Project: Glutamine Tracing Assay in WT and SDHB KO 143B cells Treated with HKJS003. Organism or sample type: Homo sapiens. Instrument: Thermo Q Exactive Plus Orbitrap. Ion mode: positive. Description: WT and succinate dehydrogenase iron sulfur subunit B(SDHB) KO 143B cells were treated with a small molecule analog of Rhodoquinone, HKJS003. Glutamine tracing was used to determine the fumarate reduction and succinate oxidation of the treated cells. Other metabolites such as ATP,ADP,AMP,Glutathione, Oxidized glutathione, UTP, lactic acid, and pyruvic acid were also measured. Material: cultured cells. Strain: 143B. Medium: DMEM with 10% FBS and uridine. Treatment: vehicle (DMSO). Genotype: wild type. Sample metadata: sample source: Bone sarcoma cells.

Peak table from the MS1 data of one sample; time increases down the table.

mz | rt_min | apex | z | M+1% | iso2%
426.991 | 9.25 | 6.6e4 | - | - | -
234.185 | 9.25 | 4.4e4 | - | - | -
260.053 | 9.28 | 1.9e5 | - | - | -
179.049 | 9.28 | 6.6e4 | - | - | -
262.103 | 9.28 | 6.6e4 | - | - | -
91.071 | 9.28 | 4.6e4 | - | - | -
560.471 | 9.28 | 4.5e4 | - | - | -
169.097 | 9.28 | 3.6e4 | - | - | -
288.147 | 9.30 | 1.4e5 | - | - | -
283.130 | 9.30 | 6.5e4 | - | - | -
653.051 | 9.30 | 6.4e4 | - | - | -
261.078 | 9.30 | 6.0e4 | - | - | -
220.170 | 9.30 | 5.3e4 | - | - | -
276.119 | 9.30 | 5.1e4 | - | - | -
241.031 | 9.32 | 2.3e5 | - | - | -
214.969 | 9.32 | 8.9e4 | - | - | -
376.053 | 9.32 | 6.2e4 | - | - | -
124.044 | 9.32 | 6.0e4 | - | - | -
561.198 | 9.32 | 5.0e4 | - | - | -
231.098 | 9.35 | 2.7e5 | - | - | -
191.066 | 9.35 | 7.3e4 | - | - | -
389.121 | 9.35 | 5.4e4 | - | - | -
118.091 | 9.35 | 4.4e4 | - | - | -
231.134 | 9.35 | 3.7e4 | - | - | -
280.150 | 9.37 | 2.9e5 | 1 | 30 | -
275.171 | 9.37 | 2.5e5 | 1 | 18 | -
196.010 | 9.37 | 1.7e5 | - | - | -
105.045 | 9.37 | 8.4e4 | - | - | -
111.075 | 9.37 | 7.7e4 | - | - | -
256.068 | 9.37 | 5.9e4 | - | - | -
190.993 | 9.37 | 5.4e4 | - | - | -
132.056 | 9.37 | 4.8e4 | - | - | -
251.201 | 9.37 | 4.0e4 | - | - | -
166.046 | 9.37 | 3.5e4 | - | - | -
304.138 | 9.40 | 2.7e5 | - | - | -
283.153 | 9.40 | 1.6e5 | - | - | -
222.029 | 9.40 | 1.3e5 | - | - | -
158.986 | 9.40 | 1.1e5 | - | - | -
259.129 | 9.40 | 1.1e5 | - | - | -
482.188 | 9.40 | 9.0e4 | - | - | -
315.095 | 9.40 | 8.9e4 | - | - | -
253.008 | 9.40 | 8.2e4 | - | - | -
279.686 | 9.40 | 7.2e4 | - | - | -
365.105 | 9.40 | 6.3e4 | - | - | -
278.136 | 9.40 | 5.9e4 | - | - | -
203.223 | 9.40 | 5.8e4 | - | - | -
436.075 | 9.40 | 5.6e4 | - | - | -
235.093 | 9.40 | 5.2e4 | - | - | -
305.981 | 9.40 | 4.6e4 | - | - | -
225.185 | 9.40 | 4.3e4 | - | - | -
216.160 | 9.40 | 3.8e4 | - | - | -
186.124 | 9.40 | 3.5e4 | - | - | -
168.978 | 9.40 | 3.5e4 | - | - | -
377.229 | 9.40 | 3.3e4 | - | - | -
105.070 | 9.40 | 3.3e4 | - | - | -
204.134 | 9.42 | 3.6e5 | 1 | 16 | -
250.051 | 9.42 | 2.5e5 | - | - | -
284.172 | 9.42 | 1.7e5 | - | - | -
312.178 | 9.42 | 1.5e5 | - | - | -
129.139 | 9.42 | 1.5e5 | - | - | -
176.069 | 9.42 | 1.2e5 | - | - | -
321.103 | 9.42 | 1.2e5 | - | - | -
284.033 | 9.42 | 9.5e4 | - | - | -
228.037 | 9.42 | 9.3e4 | - | - | -
347.167 | 9.42 | 6.0e4 | - | - | -
268.103 | 9.42 | 5.9e4 | - | - | -
400.142 | 9.42 | 5.9e4 | - | - | -
302.132 | 9.42 | 5.9e4 | - | - | -
139.988 | 9.42 | 5.8e4 | - | - | -
154.990 | 9.42 | 5.4e4 | - | - | -
93.045 | 9.42 | 4.4e4 | - | - | -
172.146 | 9.42 | 4.2e4 | - | - | -
107.086 | 9.42 | 3.8e4 | - | - | -
137.096 | 9.42 | 3.7e4 | - | - | -
156.991 | 9.44 | 2.4e5 | - | - | -
330.073 | 9.44 | 2.2e5 | - | - | -
128.954 | 9.44 | 1.6e5 | - | - | -
303.178 | 9.44 | 1.6e5 | - | - | -
225.173 | 9.44 | 1.3e5 | - | - | -
335.090 | 9.44 | 1.1e5 | - | - | -
274.990 | 9.44 | 8.1e4 | - | - | -
336.087 | 9.44 | 8.0e4 | - | - | -
178.059 | 9.44 | 7.5e4 | - | - | -
207.059 | 9.44 | 6.1e4 | - | - | -
122.007 | 9.44 | 5.5e4 | - | - | -
310.188 | 9.44 | 5.0e4 | - | - | -
198.051 | 9.44 | 4.6e4 | - | - | -
164.144 | 9.44 | 3.9e4 | - | - | -
165.071 | 9.44 | 3.6e4 | - | - | -
279.102 | 9.44 | 3.2e4 | - | - | -
289.162 | 9.47 | 2.0e5 | - | - | -
261.156 | 9.47 | 1.1e5 | - | - | -
82.014 | 9.47 | 4.9e4 | - | - | -
126.078 | 9.47 | 4.5e4 | - | - | -
101.060 | 9.47 | 4.3e4 | - | - | -
157.074 | 9.49 | 4.9e4 | - | - | -
326.014 | 9.52 | 6.4e4 | - | - | -
304.032 | 9.52 | 4.2e4 | - | - | -
417.377 | 9.52 | 4.2e4 | - | - | -
305.001 | 9.52 | 3.7e4 | - | - | -
263.124 | 9.54 | 2.1e5 | - | - | -
262.907 | 9.54 | 6.5e4 | - | - | -
183.975 | 9.54 | 6.3e4 | - | - | -
123.117 | 9.54 | 4.1e4 | - | - | -
283.019 | 9.57 | 1.6e5 | - | - | -
209.059 | 9.57 | 8.1e4 | - | - | -
436.866 | 9.57 | 3.6e4 | - | - | -
75.103 | 9.57 | 3.0e4 | - | - | -
222.112 | 9.59 | 5.0e4 | - | - | -
357.056 | 9.61 | 1.1e5 | - | - | -
380.132 | 9.61 | 8.5e4 | - | - | -
120.091 | 9.61 | 4.5e4 | - | - | -
268.140 | 9.61 | 3.9e4 | - | - | -
259.957 | 9.61 | 3.8e4 | - | - | -
155.082 | 9.61 | 3.4e4 | - | - | -
336.894 | 9.64 | 1.7e5 | - | - | -
338.076 | 9.64 | 1.7e5 | - | - | -
306.095 | 9.64 | 1.5e5 | - | - | -
638.928 | 9.64 | 6.8e4 | - | - | -
256.928 | 9.64 | 6.3e4 | - | - | -
72.045 | 9.64 | 4.8e4 | - | - | -
154.098 | 9.64 | 4.6e4 | - | - | -
335.932 | 9.64 | 4.2e4 | - | - | -
168.978 | 9.64 | 4.1e4 | - | - | -
267.065 | 9.66 | 3.7e5 | 1 | 9 | -
290.146 | 9.66 | 2.4e5 | - | - | -
109.029 | 9.66 | 2.3e5 | - | - | -
279.992 | 9.66 | 1.5e5 | - | - | -
416.861 | 9.66 | 1.4e5 | - | - | -
261.031 | 9.66 | 6.0e4 | - | - | -
81.034 | 9.66 | 5.3e4 | - | - | -
324.014 | 9.66 | 4.3e4 | - | - | -
282.987 | 9.66 | 3.9e4 | - | - | -
170.154 | 9.66 | 3.8e4 | - | - | -
376.971 | 9.68 | 3.2e5 | - | - | -
280.990 | 9.68 | 2.4e5 | - | - | -
321.018 | 9.68 | 2.2e5 | - | - | -
357.934 | 9.68 | 1.4e5 | - | - | -
474.948 | 9.68 | 1.2e5 | 1 | 45 | -
239.070 | 9.68 | 1.1e5 | - | - | -
140.011 | 9.68 | 7.8e4 | - | - | -
501.062 | 9.68 | 6.9e4 | - | - | -
235.005 | 9.68 | 5.8e4 | - | - | -
396.861 | 9.68 | 4.4e4 | - | - | -
156.133 | 9.68 | 3.7e4 | - | - | -
131.118 | 9.71 | 2.2e5 | - | - | -
378.967 | 9.71 | 1.4e5 | - | - | -
74.095 | 9.71 | 1.2e5 | - | - | -
461.919 | 9.71 | 1.1e5 | - | - | -
160.043 | 9.71 | 8.5e4 | - | - | -
315.103 | 9.71 | 4.3e4 | - | - | -
236.165 | 9.71 | 3.8e4 | - | - | -
393.206 | 9.71 | 3.5e4 | - | - | -
186.124 | 9.71 | 3.3e4 | - | - | -
322.016 | 9.73 | 2.7e5 | - | - | -
98.985 | 9.73 | 1.4e5 | - | - | -
414.884 | 9.73 | 1.0e5 | - | - | -
438.843 | 9.73 | 9.7e4 | - | - | -
377.968 | 9.73 | 8.7e4 | - | - | -
398.953 | 9.73 | 8.3e4 | - | - | -
267.039 | 9.73 | 5.6e4 | - | - | -
116.053 | 9.73 | 4.8e4 | - | - | -
100.040 | 9.73 | 3.6e4 | - | - | -
166.098 | 9.73 | 3.2e4 | - | - | -
262.140 | 9.76 | 2.2e5 | - | - | -
358.876 | 9.76 | 1.1e5 | - | - | -
304.162 | 9.76 | 1.1e5 | - | - | -
310.087 | 9.76 | 5.9e4 | - | - | -
373.911 | 9.76 | 5.2e4 | - | - | -
400.949 | 9.76 | 4.9e4 | - | - | -
110.097 | 9.76 | 4.4e4 | - | - | -
145.142 | 9.76 | 4.2e4 | - | - | -
456.841 | 9.76 | 3.5e4 | - | - | -
333.300 | 9.76 | 3.4e4 | - | - | -
178.086 | 9.76 | 3.0e4 | - | - | -
261.037 | 9.78 | 1.3e5 | - | - | -
311.110 | 9.78 | 1.2e5 | - | - | -
297.120 | 9.78 | 6.8e4 | - | - | -
150.078 | 9.78 | 5.4e4 | - | - | -
184.048 | 9.78 | 4.8e4 | - | - | -
70.049 | 9.78 | 4.5e4 | - | - | -
167.118 | 9.78 | 3.5e4 | - | - | -
168.077 | 9.78 | 2.9e4 | - | - | -
315.130 | 9.80 | 3.7e5 | - | - | -
316.127 | 9.80 | 3.3e5 | - | - | -
243.027 | 9.80 | 2.5e5 | - | - | -
310.113 | 9.80 | 1.4e5 | - | - | -
313.123 | 9.80 | 9.5e4 | - | - | -
278.910 | 9.80 | 7.6e4 | - | - | -
298.117 | 9.80 | 7.0e4 | - | - | -
314.120 | 9.80 | 5.9e4 | - | - | -
211.133 | 9.80 | 5.2e4 | - | - | -
107.071 | 9.80 | 4.5e4 | - | - | -
186.197 | 9.80 | 4.3e4 | - | - | -
273.037 | 9.83 | 1.0e5 | - | - | -
350.326 | 9.83 | 6.3e4 | - | - | -
91.054 | 9.83 | 6.3e4 | - | - | -
87.045 | 9.83 | 4.3e4 | - | - | -
120.091 | 9.83 | 3.9e4 | - | - | -
166.117 | 9.83 | 3.1e4 | - | - | -
